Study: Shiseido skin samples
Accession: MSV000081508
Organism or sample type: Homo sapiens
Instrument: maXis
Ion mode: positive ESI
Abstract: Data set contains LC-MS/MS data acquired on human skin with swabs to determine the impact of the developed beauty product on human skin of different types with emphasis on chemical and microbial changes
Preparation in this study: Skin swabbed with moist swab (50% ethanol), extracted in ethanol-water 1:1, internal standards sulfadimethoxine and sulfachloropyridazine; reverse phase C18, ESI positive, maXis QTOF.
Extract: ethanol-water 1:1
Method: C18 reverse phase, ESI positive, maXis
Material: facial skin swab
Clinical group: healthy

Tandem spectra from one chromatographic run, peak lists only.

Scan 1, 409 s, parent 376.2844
mz,intensity
131.000,131
148.051,186
151.075,121
189.042,134
223.133,94
271.196,200
316.068,195
356.222,161
374.250,111
376.283,999

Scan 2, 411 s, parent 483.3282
mz,intensity
89.059,43
162.987,36
178.984,32
269.246,38
281.251,39
333.240,46
401.187,33
457.176,40
481.340,30
483.330,999

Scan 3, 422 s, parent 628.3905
mz,intensity
255.235,53
269.246,278
270.248,81
283.260,56
625.387,114
625.887,132
626.391,105
626.421,105
626.885,53
628.387,999

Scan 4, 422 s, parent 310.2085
mz,intensity
135.117,47
202.123,58
217.071,45
219.087,92
219.132,48
237.106,76
259.117,51
273.176,56
274.177,159
310.209,999

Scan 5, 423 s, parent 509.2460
mz,intensity
251.076,90
269.177,81
271.193,96
289.200,79
315.219,66
359.247,80
403.268,118
429.294,85
447.294,206
509.248,999

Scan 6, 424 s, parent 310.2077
mz,intensity
182.112,76
196.945,77
202.124,74
217.127,63
223.089,169
237.097,63
274.183,214
275.181,85
291.144,89
310.208,999

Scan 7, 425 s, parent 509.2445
mz,intensity
269.249,96
271.195,111
297.210,83
310.208,190
333.230,128
359.243,73
429.282,197
442.196,76
447.292,113
509.244,999

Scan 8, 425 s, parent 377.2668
mz,intensity
101.063,999
217.206,638
282.868,518
290.024,824
309.203,509
326.037,120
337.210,361
343.212,425
357.059,860
370.087,490

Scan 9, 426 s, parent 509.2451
mz,intensity
149.024,100
269.247,177
283.262,163
289.204,146
310.199,101
403.275,91
429.286,125
447.299,165
506.377,93
509.246,999

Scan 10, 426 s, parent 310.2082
mz,intensity
219.092,130
229.150,201
238.153,242
241.100,125
269.861,131
273.133,133
274.177,527
289.131,205
291.149,160
310.211,999

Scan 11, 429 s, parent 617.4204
mz,intensity
109.102,11
295.260,45
361.179,24
362.183,14
523.407,12
540.442,15
614.409,14
615.367,11
615.410,14
617.422,999

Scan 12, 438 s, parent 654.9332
mz,intensity
133.086,52
177.110,46
254.146,58
283.264,999
284.269,93
351.133,50
622.345,50
639.469,202
640.479,58
653.429,57

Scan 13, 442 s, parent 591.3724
mz,intensity
119.108,411
255.229,387
283.261,902
309.279,898
361.298,387
450.264,431
577.441,548
588.420,942
589.417,942
591.364,999

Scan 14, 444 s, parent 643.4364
mz,intensity
87.044,30
133.086,19
309.278,152
310.283,45
315.084,15
353.827,20
361.189,17
450.258,22
613.388,23
643.441,999

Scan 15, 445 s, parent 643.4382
mz,intensity
133.086,34
177.113,62
205.093,19
309.278,249
310.282,39
483.399,17
573.341,24
618.169,18
639.330,17
643.438,999

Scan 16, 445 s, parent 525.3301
mz,intensity
121.101,332
136.096,364
175.145,326
255.232,335
283.264,673
471.191,344
522.310,286
522.356,586
522.853,341
525.332,999

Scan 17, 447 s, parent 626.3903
mz,intensity
117.092,53
171.096,45
177.110,116
297.280,99
309.279,261
310.283,74
325.210,49
623.419,51
623.915,69
626.391,999

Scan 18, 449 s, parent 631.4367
mz,intensity
125.095,40
165.134,33
175.096,39
297.277,124
323.176,48
324.202,45
504.369,34
522.162,37
586.439,34
631.440,999

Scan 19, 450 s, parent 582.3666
mz,intensity
297.274,88
309.280,122
310.281,75
311.298,85
387.249,88
428.291,90
459.555,107
579.396,148
580.392,202
582.371,999

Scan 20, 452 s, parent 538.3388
mz,intensity
99.047,124
283.260,349
309.275,445
310.287,146
391.985,106
415.324,117
535.857,196
536.331,207
536.365,99
538.335,999

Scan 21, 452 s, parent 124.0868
mz,intensity
97.029,91
124.085,999

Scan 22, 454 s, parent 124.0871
mz,intensity
124.086,999
124.126,166
124.194,39

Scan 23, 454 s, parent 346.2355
mz,intensity
208.118,160
223.087,160
273.156,141
275.178,163
277.150,138
301.210,138
310.209,377
310.705,144
311.215,175
346.234,999

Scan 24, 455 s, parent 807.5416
mz,intensity
195.138,48
209.128,42
428.274,47
524.268,50
675.497,98
691.466,95
728.360,51
733.501,42
805.531,77
807.545,999

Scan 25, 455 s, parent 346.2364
mz,intensity
169.032,90
181.101,120
237.099,196
237.141,131
241.103,87
269.249,200
291.144,116
310.213,166
310.711,128
346.234,999

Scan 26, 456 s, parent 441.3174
mz,intensity
147.114,124
235.189,89
240.877,93
255.212,93
321.239,90
400.791,110
421.118,104
422.328,75
439.319,215
441.320,999

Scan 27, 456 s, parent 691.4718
mz,intensity
160.093,48
266.975,43
271.202,63
311.293,51
407.865,49
519.141,48
683.396,45
688.481,45
689.484,124
691.476,999

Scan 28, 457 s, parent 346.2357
mz,intensity
155.085,131
203.112,126
209.131,128
223.077,68
229.141,86
265.176,76
269.246,236
295.141,75
310.207,270
346.235,999

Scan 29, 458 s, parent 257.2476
mz,intensity
103.074,68
117.089,161
131.112,195
153.127,152
167.142,116
173.153,186
191.164,150
257.244,999

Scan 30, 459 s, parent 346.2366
mz,intensity
238.147,103
265.179,127
269.247,163
274.173,192
275.193,120
310.210,271
310.710,173
312.201,170
337.223,143
346.239,999

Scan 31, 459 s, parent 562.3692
mz,intensity
132.105,169
294.240,130
297.273,122
309.287,122
439.263,128
559.133,130
559.433,213
559.516,175
560.121,213
562.370,999

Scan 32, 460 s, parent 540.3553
mz,intensity
117.089,155
133.086,294
179.128,117
297.307,149
327.205,134
417.254,179
481.351,116
506.282,117
538.432,138
540.358,999

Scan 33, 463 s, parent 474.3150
mz,intensity
107.072,75
117.092,70
133.085,95
283.060,67
318.397,79
323.151,67
351.195,257
439.349,71
463.322,82
474.316,999

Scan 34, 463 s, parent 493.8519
mz,intensity
133.080,518
133.099,620
280.124,518
311.296,824
373.166,488
427.352,463
433.254,512
455.283,457
491.332,614
492.334,999

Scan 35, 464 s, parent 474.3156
mz,intensity
99.120,212
189.039,240
255.080,352
281.237,206
286.270,243
309.279,243
321.213,329
351.196,460
463.826,324
474.316,999

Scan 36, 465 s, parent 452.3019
mz,intensity
133.085,132
163.077,112
214.116,98
283.261,75
283.898,86
329.687,163
333.182,89
435.337,88
449.300,114
452.301,999

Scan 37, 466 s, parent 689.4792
mz,intensity
161.120,10
221.138,11
236.213,10
307.191,9
311.296,15
316.160,10
382.220,11
405.229,14
517.250,9
689.479,999

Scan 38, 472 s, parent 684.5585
mz,intensity
145.123,386
146.124,263
218.182,245
235.194,202
289.237,380
307.255,180
311.297,351
667.519,550
669.534,200
684.557,999

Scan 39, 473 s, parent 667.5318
mz,intensity
91.076,290
143.103,210
145.123,704
163.129,233
217.178,769
289.236,522
311.294,999
312.295,219
361.301,364
505.406,197

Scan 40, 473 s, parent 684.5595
mz,intensity
145.132,133
217.176,109
283.269,111
311.295,334
312.299,147
361.298,163
667.519,321
668.537,161
669.555,120
684.562,999

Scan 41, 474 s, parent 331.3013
mz,intensity
117.070,146
153.088,187
169.877,128
205.036,142
218.125,165
236.865,302
311.298,187
313.301,167
329.196,178
331.301,999

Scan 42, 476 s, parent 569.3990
mz,intensity
247.929,85
333.191,86
382.281,149
384.901,117
532.376,88
551.460,224
565.321,129
566.357,106
567.356,109
569.405,999

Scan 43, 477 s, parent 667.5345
mz,intensity
145.122,655
146.124,264
217.178,999
235.191,179
289.234,259
307.246,175
361.292,397
362.300,185
433.354,344
667.529,533

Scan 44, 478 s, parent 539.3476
mz,intensity
135.114,73
215.177,97
283.180,88
311.293,273
312.294,87
313.295,76
455.308,68
537.348,84
537.551,76
539.347,999

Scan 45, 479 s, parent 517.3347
mz,intensity
173.132,215
254.080,261
299.286,226
311.289,324
451.820,223
498.398,256
514.359,245
515.343,286
515.378,215
517.338,999

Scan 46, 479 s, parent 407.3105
mz,intensity
140.041,94
246.021,38
293.764,40
308.913,67
364.250,64
389.341,114
407.314,999

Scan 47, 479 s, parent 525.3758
mz,intensity
137.086,34
190.901,25
227.085,26
249.151,27
310.950,24
504.375,33
509.374,27
523.287,29
523.434,39
525.378,999

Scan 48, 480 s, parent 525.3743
mz,intensity
125.031,45
177.082,45
189.052,56
202.060,39
240.263,48
311.284,58
380.726,61
385.248,53
507.456,41
525.377,999

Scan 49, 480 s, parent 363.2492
mz,intensity
149.017,979
158.962,999
185.051,879
217.198,979
226.950,709
244.871,639
257.251,350

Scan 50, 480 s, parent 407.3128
mz,intensity
140.037,204
142.035,101
240.880,74
250.855,68
255.093,95
310.753,93
316.133,120
383.070,82
389.938,130
407.312,999

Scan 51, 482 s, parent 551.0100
mz,intensity
99.082,353
117.960,472
175.133,347
237.109,296
255.244,377
283.268,320
502.888,289
527.985,999
537.005,360
538.004,343

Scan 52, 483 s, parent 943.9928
mz,intensity
175.153,96
263.179,96
305.157,119
782.808,92
786.585,103
873.013,97
919.320,87
940.878,102
940.958,144
943.984,999

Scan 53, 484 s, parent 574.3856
mz,intensity
147.001,109
157.121,93
157.136,112
185.115,96
293.200,99
506.340,103
553.362,103
571.417,187
572.421,120
574.388,999

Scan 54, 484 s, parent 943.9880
mz,intensity
123.043,59
281.059,57
465.200,60
583.418,70
598.640,59
747.553,114
748.562,77
941.562,64
941.657,59
943.994,999

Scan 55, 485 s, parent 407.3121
mz,intensity
140.031,154
141.041,223
144.064,123
168.095,166
205.200,143
333.180,100
361.310,115
391.290,110
401.338,119
407.312,999

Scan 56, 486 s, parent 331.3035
mz,intensity
258.253,258
263.128,224
263.839,383
288.115,306
303.820,271
308.900,224
313.250,280
313.294,999
314.292,349
329.326,388

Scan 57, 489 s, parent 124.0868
mz,intensity
123.090,115
124.036,83
124.088,999
124.463,41

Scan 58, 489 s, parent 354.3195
mz,intensity
85.048,451
113.080,315
147.081,437
217.081,301
239.884,344
251.279,320
313.296,354
322.199,402
331.302,999
354.322,699

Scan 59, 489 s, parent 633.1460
mz,intensity
110.100,125
265.104,101
278.135,122
288.009,128
321.137,100
371.188,121
371.749,113
429.898,152
475.303,101
633.152,999

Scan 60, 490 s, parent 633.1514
mz,intensity
225.043,100
240.003,127
358.054,98
372.101,98
389.225,133
395.333,102
435.003,100
448.852,108
462.341,122
633.154,999
